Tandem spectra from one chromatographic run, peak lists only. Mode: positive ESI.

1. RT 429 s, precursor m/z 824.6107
<25% at m/z 184.0739 185.0744 551.5148 579.5367 601.5153 765.5748 765.5931 765.6130 765.6390 780.5741 784.5950 814.4941.
>25% at m/z 766.6052 824.6163.

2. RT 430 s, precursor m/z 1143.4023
<25% at m/z 589.5731 590.4853 590.5667 591.4982 1090.8096.
>25% at m/z 762.5975.

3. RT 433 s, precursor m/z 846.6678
<25% at m/z 184.0735 846.6682.
>25% at m/z 788.6136.

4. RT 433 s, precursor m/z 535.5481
<25% at m/z 82.0673 252.2682 253.2724 266.2476 266.7415 270.2753 271.2818 282.2790 283.2835 505.5140 517.5131 533.8223.
>25% at m/z 264.2687 265.2718.

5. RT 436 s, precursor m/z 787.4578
<25% at m/z 125.0002 185.0775 186.0808 762.6057 763.5979 768.6380 784.5734 785.5521 785.5984.
>25% at m/z 184.0736.

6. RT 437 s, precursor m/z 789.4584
<25% at m/z 86.0978 125.0002 185.0767 787.0872.
>25% at m/z 184.0738.

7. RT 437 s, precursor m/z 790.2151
<25% at m/z 86.0977 125.0003 185.0766 787.0793.
>25% at m/z 184.0738.

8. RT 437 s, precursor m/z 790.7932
<25% at m/z 125.0002 186.0778 788.0757.
>25% at m/z 184.0735 185.0764.

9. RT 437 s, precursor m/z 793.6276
<25% at m/z 184.0736 185.0784 186.0781 187.0819 525.3794 638.5536 651.5379 734.5750 735.5655 778.5762 789.5980 790.6202.
>25% at m/z 652.5361 793.6330.

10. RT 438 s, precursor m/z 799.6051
<25% at m/z 146.9810 184.0727 253.0866 579.5402 605.5504 627.5257 658.5757 658.5922 751.5154 756.4927 789.6082 791.6197 799.5978.
>25% at m/z 788.6113.

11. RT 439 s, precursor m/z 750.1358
<25% at m/z 59.0610 313.2716.
>25% at m/z 607.5427 608.5563.

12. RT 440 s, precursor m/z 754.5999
<25% at m/z 308.3032 361.2734 363.2801 392.2929 393.2963 394.2974 485.2819 486.2836 611.5464 612.5388 736.5519 752.1406.
>25% at m/z 362.2771 613.5521.

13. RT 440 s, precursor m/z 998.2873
<25% at m/z 223.0658 281.0475 297.0842 341.0183 355.0692 371.1025 415.0367 429.0902 445.1195 503.1052 519.1353 963.2637 963.3034.
>25% at m/z 998.2872.

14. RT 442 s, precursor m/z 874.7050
<25% at m/z 184.0729 185.0759 186.0765 575.5045 577.5288 689.6332 814.5096 815.6298 830.5143.
>25% at m/z 816.6387.

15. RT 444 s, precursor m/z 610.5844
<25% at m/z 59.0646 221.0869 266.9930 311.2888 338.2817 355.0726 415.0322 534.5305 550.4323 575.4927.
>25% at m/z 610.5865.

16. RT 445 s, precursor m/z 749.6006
<25% at m/z 184.0732 587.5523 605.5616 607.5576.
>25% at m/z 606.5538 608.5590.

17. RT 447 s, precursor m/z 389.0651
<25% at m/z 88.9336 134.9783 152.9885 328.9996 371.0524 389.0630.
>25% at m/z 116.9683 195.0358.

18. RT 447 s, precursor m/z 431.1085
<25% at m/z 116.9683 134.9774 152.9813 304.9953.
>25% at m/z 195.0353 237.0823.

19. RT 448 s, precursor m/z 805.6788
<25% at m/z 307.3058 392.2956 393.2939 413.3029 414.3061 536.3145 606.5410 664.5612 664.5825 747.6006 787.5920 803.0217.
>25% at m/z 184.0730 805.6738.

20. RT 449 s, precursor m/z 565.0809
<25% at m/z 116.9662 192.9029 221.1194 268.9495 295.0032 310.9979 329.0054 353.0386 473.3857 473.4102 519.4484 519.4782.
>25% at m/z 195.0370 371.0551.

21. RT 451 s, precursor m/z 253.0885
<25% at m/z 88.9376 92.9340 114.9519 134.9784 152.9898 253.0888.
>25% at m/z 59.0633 116.9685 195.0361.

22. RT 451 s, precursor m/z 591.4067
<25% at m/z 59.0614 445.0208 531.0186.
>25% at m/z 533.3536 591.4121.

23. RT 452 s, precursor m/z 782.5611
<25% at m/z 217.0178 262.2509 417.3370 418.3369 541.3574 584.5714 599.4979 602.5730 602.5932 641.5754 723.4883 764.6293.
>25% at m/z 588.5286 782.5692.

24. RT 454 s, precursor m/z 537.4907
<25% at m/z 59.0597 62.9852 221.0849 282.0478 416.0255 433.0086 520.4999.
>25% at m/z 195.0392 239.0014.

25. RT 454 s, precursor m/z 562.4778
<25% at m/z 191.1055 207.1024 208.1008 489.3821 502.1267 545.4593.
>25% at m/z 517.4586.

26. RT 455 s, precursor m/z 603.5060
<25% at m/z 59.0638 217.0170 586.4408 586.4904.
>25% at m/z 530.4761 530.4971 603.4985.

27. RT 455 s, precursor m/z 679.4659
<25% at m/z 59.0625 367.1718 531.0281.
>25% at m/z 679.4665.

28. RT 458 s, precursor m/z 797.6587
<25% at m/z 59.0626 530.5014 602.5450 608.5741 639.4633 656.5658 737.4650 737.4990 738.5782 787.6520 790.6253 790.6447.
>25% at m/z 603.5799 797.6608.

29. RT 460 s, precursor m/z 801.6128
<25% at m/z 59.0633 139.1222 217.0140 753.5457.
>25% at m/z 184.0727 639.4869 790.6204.

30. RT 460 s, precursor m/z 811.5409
<25% at m/z 617.5731 617.6093 628.5779 629.5518 725.4326 750.5737.
>25% at m/z 195.0327 626.5871 627.5782 628.6058 751.5533 752.5748 753.5567 809.6501.

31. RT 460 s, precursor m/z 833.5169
<25% at m/z 217.0243 355.0740 631.6241 775.6272 833.5154.
>25% at m/z 639.4963.

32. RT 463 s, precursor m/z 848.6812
<25% at m/z 184.0730 686.4348.
>25% at m/z 790.6279 848.6772.

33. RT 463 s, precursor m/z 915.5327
<25% at m/z 59.0631 195.0350 719.2131 856.5900 857.4761 915.5330.
>25% at m/z 253.0885 721.5023.

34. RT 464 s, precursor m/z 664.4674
<25% at m/z 383.1411 384.1420 439.2041 440.2034 440.2261 529.4556 529.4753 551.3223 607.3845 662.3088.
>25% at m/z 495.2651 496.2690 552.3330 608.3933.

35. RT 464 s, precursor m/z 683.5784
<25% at m/z 496.2590 496.7094 497.2663 498.2682 553.3231 553.3439 554.3329 554.3524 609.3943 665.4591 665.4764 683.5726.
>25% at m/z 610.3957 666.4597.

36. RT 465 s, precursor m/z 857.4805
<25% at m/z 59.0653 116.9687 313.2788 663.5824 775.5455 776.5652 835.6586.
>25% at m/z 195.0351 857.4833.

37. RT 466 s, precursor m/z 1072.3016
<25% at m/z 221.0863 266.9940 281.0507 341.0190 355.0695 371.1008 429.0882 445.1212 503.1082 519.1342 577.1161 1021.2477 1037.2670.
>25% at m/z 1072.2980.

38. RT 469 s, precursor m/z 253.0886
<25% at m/z 88.9366 92.9306 114.9523 134.9795 152.9902 253.0906.
>25% at m/z 59.0635 116.9683 195.0368.

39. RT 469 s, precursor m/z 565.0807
<25% at m/z 116.9685 268.9496 295.0069 310.9948 329.0070 353.0377 463.4163 520.4799 529.4667 547.4687 565.0829.
>25% at m/z 195.0355 371.0536 519.4792.

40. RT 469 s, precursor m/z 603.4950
<25% at m/z 64.9880 474.3366 530.4839.
>25% at m/z 603.4922.

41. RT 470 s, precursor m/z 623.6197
<25% at m/z 59.0632 327.3266 329.0063 371.0537 536.5685 565.5305.
>25% at m/z 623.6125.

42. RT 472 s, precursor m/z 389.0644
<25% at m/z 134.9785 152.9875 310.9962 329.0055 371.0525 389.0663.
>25% at m/z 116.9681 195.0359.

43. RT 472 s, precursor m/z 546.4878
<25% at m/z 163.1096 169.1899 473.3738.
>25% at m/z 149.0607 167.0711 417.3336 473.3983 529.3765 546.4828.

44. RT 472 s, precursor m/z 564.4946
<25% at m/z 57.0721 175.1097 193.1187 195.0435 221.1146 277.1808 339.3090 463.4134 491.4007 529.4560 547.3189.
>25% at m/z 519.4700 547.4660 564.4950.

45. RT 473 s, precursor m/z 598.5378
<25% at m/z 299.2598 313.2602 313.2789 325.2704 341.3358 598.5335.
>25% at m/z 327.2869 563.4955.

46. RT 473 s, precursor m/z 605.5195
<25% at m/z 59.0617 59.0697 605.5226.
>25% at m/z 217.0178 411.0470.

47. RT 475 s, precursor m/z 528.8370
<25% at m/z 163.0161 166.0627 179.0423 267.2720.
>25% at m/z 367.1938 507.3492 528.8383.

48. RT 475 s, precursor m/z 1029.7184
<25% at m/z 184.0735 835.6799 857.6430 981.6326 981.6694 1019.7239 1020.7476 1021.7072 1022.7574 1029.7123.
>25% at m/z 1018.7211.

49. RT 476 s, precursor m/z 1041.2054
<25% at m/z 835.6602 858.6375 982.6381 1041.2097.
>25% at m/z 857.6396 981.6281.

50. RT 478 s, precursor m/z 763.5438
<25% at m/z 116.9686 134.9809 185.0812 356.0709 417.3411 418.3568 569.4537 578.5243 601.5497 601.5724 746.5884 763.5418.
>25% at m/z 184.0721 195.0357.

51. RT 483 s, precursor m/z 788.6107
<25% at m/z 116.9685 184.0731 185.0728 443.3467 576.5818 603.5444 626.6420.
>25% at m/z 195.0367 788.6087.

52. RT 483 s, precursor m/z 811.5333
<25% at m/z 616.5543 617.5934 617.6346 649.5089 669.6373 670.6146 691.5175 716.1933 752.5120 793.6715.
>25% at m/z 217.0166 617.5121 617.5574 811.5350.

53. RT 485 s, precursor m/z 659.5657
<25% at m/z 197.0787.
>25% at m/z 59.0622 624.4145.

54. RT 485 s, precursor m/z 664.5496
<25% at m/z 161.0962 203.1073 287.2370 288.2408 289.2446 363.2805.
>25% at m/z 341.3049 342.3090 343.3118 362.2778 473.3959 529.4595 629.5353 647.5468.

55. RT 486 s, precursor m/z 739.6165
<25% at m/z 59.0613 465.3586 466.3579 467.3649 468.3799 494.3834 545.4960 550.4778 550.5109 624.4965 702.8028 704.5782 721.5682.
>25% at m/z 739.6146.

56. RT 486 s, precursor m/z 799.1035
<25% at m/z 393.0361 587.0596 780.6658 799.1030.
>25% at m/z 217.0175 411.0462 605.0739.

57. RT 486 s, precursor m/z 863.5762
<25% at m/z 195.0355 217.0200 218.0226 667.5206 667.5507 669.5981 669.6272 801.4741 803.4590 803.5706 804.6232 863.5687.
>25% at m/z 668.5307 669.5319.

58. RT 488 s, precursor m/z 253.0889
<25% at m/z 88.9379 114.9519 134.9783 152.9893 253.0894.
>25% at m/z 59.0629 116.9679 195.0360.

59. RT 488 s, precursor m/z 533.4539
<25% at m/z 57.0699 59.0646 179.0939 179.1066 195.0354 263.1599 524.8236.
>25% at m/z 533.4551.

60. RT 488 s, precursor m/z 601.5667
<25% at m/z 123.1168 313.2804 314.2712 327.2920 328.3095 528.4805 566.5189 584.4305 584.4639.
>25% at m/z 601.5625.

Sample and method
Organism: Mus musculus
Sample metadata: method: positive ion mode; health: control; material: Retina; genotype: db/m control
Study: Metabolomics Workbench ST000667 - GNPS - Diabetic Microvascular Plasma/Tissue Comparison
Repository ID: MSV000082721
